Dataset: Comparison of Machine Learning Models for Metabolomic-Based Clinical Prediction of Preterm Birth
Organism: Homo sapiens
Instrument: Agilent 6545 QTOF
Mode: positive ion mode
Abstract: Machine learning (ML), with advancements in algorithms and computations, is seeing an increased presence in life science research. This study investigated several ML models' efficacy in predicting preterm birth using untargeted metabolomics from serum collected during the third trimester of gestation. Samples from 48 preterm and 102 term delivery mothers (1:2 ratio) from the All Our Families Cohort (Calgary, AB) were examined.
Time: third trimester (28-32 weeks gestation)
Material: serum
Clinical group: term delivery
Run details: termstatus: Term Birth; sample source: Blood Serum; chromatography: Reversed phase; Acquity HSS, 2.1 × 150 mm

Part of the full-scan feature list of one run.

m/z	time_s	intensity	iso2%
69.994	600	3.1e3	-
629.396	600	7.2e2	-
305.208	600	6.7e2	-
490.310	601	3.3e3	-
487.832	601	9.4e2	-
295.225	601	5.6e2	-
246.623	601	1.4e3	-
269.208	602	1.3e3	-
351.181	602	5.8e2	-
476.273	602	2.6e3	-
539.317	602	1.9e3	-
277.215	602	7.1e2	-
495.292	602	6.6e2	-
488.334	603	5.3e2	-
257.150	603	5.7e2	-
468.799	603	1.5e3	-
235.166	603	1.0e3	-
607.383	604	1.2e3	-
327.193	604	9.5e2	-
429.142	604	6.7e2	-
329.207	604	3.6e3	-
468.297	604	3.2e3	-
70.991	604	1.4e3	-
279.194	604	1.3e3	-
359.217	604	9.0e2	-
361.160	604	8.1e2	-
457.306	604	6.0e2	-
349.161	604	5.3e2	-
202.591	605	7.4e2	-
465.819	605	9.7e2	-
674.502	605	5.2e2	-
344.226	606	5.5e2	-
268.649	606	1.1e3	-
467.260	607	3.9e3	-
296.145	607	1.0e3	-
762.978	607	5.8e2	-
962.592	607	5.7e2	-
586.307	607	2.7e3	-
297.146	607	2.6e3	-
603.297	607	2.4e3	-
991.669	607	1.8e3	-
298.144	607	1.0e3	-
597.280	607	9.6e2	-
276.632	607	9.0e2	-
104.107	608	3.9e3	-
765.986	608	1.4e3	-
524.299	608	1.0e3	-
445.312	608	7.8e2	-
295.642	608	7.5e2	-
540.316	608	7.2e2	-
534.292	608	7.1e2	-
595.255	608	6.8e2	-
526.301	608	5.9e2	-
580.290	608	1.3e3	-
618.245	608	5.9e2	-
292.654	609	1.4e3	-
298.176	609	9.1e2	-
307.166	609	6.8e2	-
98.984	609	3.6e3	-
312.229	609	2.9e3	-
140.068	609	1.9e3	-
555.316	609	6.3e2	-
313.670	609	7.0e2	-
310.185	610	1.5e3	-
869.578	610	6.6e2	-
585.872	611	8.7e2	-
605.327	611	9.9e2	-
365.264	611	5.4e2	-
585.370	612	1.3e3	-
635.432	612	3.5e3	-
393.186	612	7.2e2	-
371.218	613	7.8e2	-
446.284	613	3.4e3	-
349.161	613	1.8e3	-
366.299	614	3.8e3	-
563.859	614	1.2e3	-
443.806	614	9.2e2	-
321.241	614	1.7e3	-
303.231	614	5.2e2	-
522.354	615	3.3e3	-
319.223	615	1.7e3	-
544.336	615	1.0e3	-
280.654	615	9.5e2	-
560.879	615	7.5e2	-
92.503	615	6.0e2	-
563.357	616	1.9e3	-
204.138	618	1.8e3	-
293.207	618	1.3e3	-
111.020	618	6.1e2	-
243.135	618	8.8e2	-
214.216	618	7.5e2	-
541.344	618	2.2e3	-
371.179	618	7.0e2	-
203.599	619	1.5e3	-
825.552	619	1.1e3	-
281.210	619	8.0e2	-
421.793	619	7.6e2	-
271.166	619	5.3e2	-
665.442	619	7.3e2	-
427.243	619	5.8e2	-
424.271	620	2.9e3	-
541.845	620	1.4e3	-
387.213	620	5.6e2	-
480.307	621	2.4e3	-
502.288	621	7.6e2	-
178.088	621	1.5e3	-
621.416	622	1.2e3	-
259.631	622	7.2e2	-
591.406	622	2.6e3	-
333.166	622	9.2e2	-
538.866	622	7.0e2	-
658.417	622	5.3e2	-
438.296	622	1.8e3	-
460.278	622	5.6e2	-
331.187	623	3.8e3	-
194.593	623	2.7e3	-
577.391	623	2.1e3	-
399.174	623	8.1e2	-
572.434	623	5.4e2	-
354.262	623	7.6e2	-
539.368	623	5.2e2	-
249.184	623	2.2e3	-
402.258	624	1.9e3	-
294.139	624	5.9e2	-
520.334	624	5.7e2	-
533.364	624	3.8e3	-
513.340	624	9.8e2	-
531.351	624	3.6e3	-
365.135	624	9.7e2	-
285.153	625	2.4e3	-
781.526	625	1.7e3	-
548.378	625	1.6e3	-
285.202	625	1.1e3	-
569.298	625	9.0e2	-
528.409	625	6.9e2	-
575.315	625	6.0e2	-
519.331	625	2.5e3	-
576.409	625	1.1e3	-
263.198	625	1.3e3	-
484.383	625	9.1e2	-
329.171	625	6.5e2	-
516.853	626	9.6e2	-
402.759	626	8.1e2	-
292.284	626	6.5e2	-
341.207	626	9.3e2	-
317.208	626	1.2e3	-
393.187	626	8.2e2	-
247.227	626	7.3e2	-
290.638	626	6.9e2	-
291.252	626	5.8e2	-
336.309	627	9.6e2	-
440.357	627	8.9e2	-
299.197	627	6.1e2	-
308.278	627	7.4e2	-
354.299	627	7.2e2	-
396.330	627	5.9e2	-
352.304	627	5.7e2	-
104.107	628	8.3e2	-
636.404	628	7.8e2	-
289.641	628	1.3e3	-
480.343	629	7.6e2	-
545.379	629	9.2e2	-
504.351	629	3.0e3	-
249.124	629	2.0e3	-
327.250	629	1.3e3	-
482.358	629	1.1e3	-
441.283	629	5.7e2	-
327.192	629	5.2e2	-
459.294	630	3.1e3	-
476.320	630	2.8e3	-
575.333	630	1.5e3	-
503.257	630	8.6e2	-
203.107	630	8.2e2	-
497.241	630	7.2e2	-
315.134	630	2.0e3	-
161.096	630	1.7e3	-
199.093	630	1.0e3	-
277.178	630	8.5e2	-
57.069	630	7.4e2	-
178.580	631	5.3e2	-
371.218	631	8.8e2	-
614.391	632	1.0e3	-
494.840	632	9.3e2	-
497.318	633	2.7e3	-
737.500	634	2.2e3	-
547.380	634	1.5e3	-
389.228	634	8.5e2	-
283.223	634	1.3e3	-
140.951	634	6.8e2	-
738.503	635	7.8e2	-
345.202	635	1.9e3	-
380.245	635	6.4e2	-
592.378	636	1.2e3	-
124.964	636	7.9e2	-
592.880	637	8.1e2	-
475.305	638	3.1e3	-
399.198	638	1.8e3	-
373.234	638	1.6e3	-
361.233	638	5.4e2	-
317.208	639	8.9e2	-
396.309	639	6.8e2	-
358.258	639	6.4e2	-
367.186	639	5.4e2	-
236.164	639	2.6e3	-
142.976	639	1.2e3	-
161.096	639	5.5e2	-
421.231	639	1.5e3	-
262.143	639	1.3e3	-
178.581	640	2.8e3	-
199.093	640	1.4e3	-
472.827	640	9.2e2	-
399.249	640	6.3e2	-
464.312	640	9.1e2	-
283.224	642	1.7e3	-
299.197	642	8.0e2	-
570.867	643	8.4e2	-
693.474	644	1.9e3	-
371.275	644	9.2e2	-
503.353	644	5.8e2	-
567.887	644	5.7e2	-
373.234	645	1.7e3	-
453.793	646	1.3e3	-
570.365	646	1.6e3	-
331.187	646	1.4e3	-
311.197	646	6.3e2	-
451.315	646	5.4e2	-
453.292	647	2.3e3	-
281.172	647	1.3e3	-
233.190	647	5.8e2	-
335.124	648	1.7e3	-
567.348	648	9.0e2	-
367.187	649	1.2e3	-
450.814	649	7.1e2	-
508.375	650	6.1e2	-
295.165	651	1.1e3	-
409.197	651	2.4e3	-
548.352	651	1.6e3	-
545.874	652	6.3e2	-
431.278	653	1.8e3	-
78.999	653	5.1e2	-
314.304	654	1.1e3	-
402.263	654	5.8e2	-
643.412	654	5.3e2	-
354.262	654	1.5e3	-
277.213	654	5.5e2	-
343.223	654	1.4e3	-
649.448	654	1.2e3	-
518.366	654	9.5e2	-
345.239	654	1.1e3	-
389.265	654	5.6e2	-
329.207	655	8.5e2	-
695.396	655	6.0e2	-
339.157	655	2.7e3	38
369.127	655	8.8e2	-
839.567	655	6.2e2	-
239.131	655	5.5e2	-
298.130	656	5.3e2	-
57.069	656	5.4e2	-
523.861	657	7.5e2	-
205.085	658	5.5e2	-
409.197	658	1.9e3	-
526.339	658	1.6e3	-
411.092	658	1.6e3	21
445.293	658	1.1e3	-
200.083	659	5.4e2	-
591.405	661	6.3e2	-
795.542	662	7.0e2	-
547.379	662	1.2e3	-
353.207	662	2.0e3	-
354.263	662	1.1e3	-
621.399	662	7.0e2	-
409.265	663	1.1e3	-
503.354	664	1.7e3	-
504.827	664	9.4e2	-
501.847	665	5.9e2	-
331.223	665	1.9e3	-
459.328	666	2.4e3	-
504.326	666	1.6e3	-
605.421	666	5.9e2	-
297.239	667	1.1e3	-
186.583	668	9.9e2	-
599.386	668	7.5e2	-
373.234	669	2.6e3	-
581.364	669	5.3e2	-
479.834	671	6.2e2	-
361.176	672	1.9e3	-
482.313	672	1.5e3	-
751.516	673	6.9e2	-
482.814	673	8.7e2	-
545.307	673	6.9e2	-
577.373	674	9.1e2	-
299.197	675	1.6e3	-
277.215	675	7.0e2	-
296.221	676	5.3e2	-
374.237	676	5.2e2	-
349.176	676	1.8e3	-
391.186	677	9.9e2	-
440.190	678	5.6e2	-
301.213	678	5.5e2	-
211.112	678	8.3e2	-
385.168	678	7.0e2	-
441.184	679	5.6e2	-
439.187	679	1.7e3	-
345.238	679	5.2e2	-
509.307	680	9.6e2	-
182.961	680	5.6e2	-
460.299	680	9.9e2	-
321.238	680	7.4e2	-
555.359	682	7.9e2	-
361.176	685	1.8e3	-
271.166	685	8.2e2	-
313.213	686	2.6e3	-
336.288	686	5.7e2	-
327.228	687	3.8e3	-
350.304	688	1.2e3	-
561.396	688	5.4e2	-
533.347	689	8.3e2	-
201.976	690	1.2e3	-
353.172	690	9.6e2	-
348.288	691	2.1e3	-
315.228	691	9.2e2	-
223.987	691	5.5e2	-
325.213	691	3.2e3	-
303.231	691	1.5e3	-
743.395	691	5.8e2	-
438.286	692	6.1e2	-
233.190	692	5.6e2	-
473.343	693	5.5e2	-
512.502	697	1.8e3	-
331.223	698	1.1e3	-
425.213	699	7.3e2	-
511.334	700	6.5e2	-
311.218	701	1.4e3	-
315.228	706	2.7e3	-
385.291	706	5.8e2	-
341.264	706	1.0e3	-
199.169	707	2.9e3	-
111.117	707	2.3e3	-
371.173	707	6.2e2	-
332.279	707	1.9e3	-
313.233	710	1.0e3	-
359.150	710	1.3e3	42
336.309	710	6.1e2	-
303.231	710	7.9e2	-
297.239	711	2.4e3	-
472.304	714	5.3e2	-
337.146	715	7.8e2	-
335.150	715	1.6e3	-
496.361	716	1.3e3	-
466.533	716	1.6e3	-
105.953	716	9.6e2	-
473.286	716	2.4e3	-
355.281	718	1.2e3	-
103.955	719	2.1e3	-
311.254	719	2.1e3	-
378.356	719	6.4e2	-
350.304	720	6.4e2	-
540.533	721	3.1e3	-
140.068	721	8.5e2	-
305.246	721	5.5e2	-
327.228	721	1.3e3	-
509.379	721	1.1e3	-
489.353	722	1.2e3	-
531.363	722	6.2e2	-
459.268	722	3.9e3	9
460.362	722	3.3e3	-
226.951	722	1.6e3	-
90.976	722	1.0e3	-
421.109	722	5.9e2	-
527.255	722	5.7e2	-
415.304	722	5.4e2	-
326.162	722	8.8e2	-
432.331	722	6.9e2	-
487.339	722	5.8e2	-
533.380	722	5.5e2	-
461.322	723	6.1e2	-
537.339	723	5.7e2	-
485.111	724	1.5e3	26
508.187	724	6.8e2	-
118.122	728	9.2e2	-
443.333	728	5.6e2	-
564.387	731	5.2e2	-
441.200	732	7.5e2	-
329.246	732	3.1e3	-
373.210	732	2.3e3	-
123.092	732	1.4e3	-
356.351	732	5.3e2	-
333.275	733	5.2e2	-
509.379	733	5.8e2	-
433.255	734	1.1e3	-
456.331	734	5.4e2	-
146.980	734	3.6e3	-
311.150	735	1.2e3	-
352.177	735	3.0e3	31
357.239	737	1.6e3	-
520.580	738	1.0e3	-
92.503	738	5.5e2	-
124.087	738	1.2e3	-
490.351	739	3.4e3	-
101.964	739	5.5e2	-
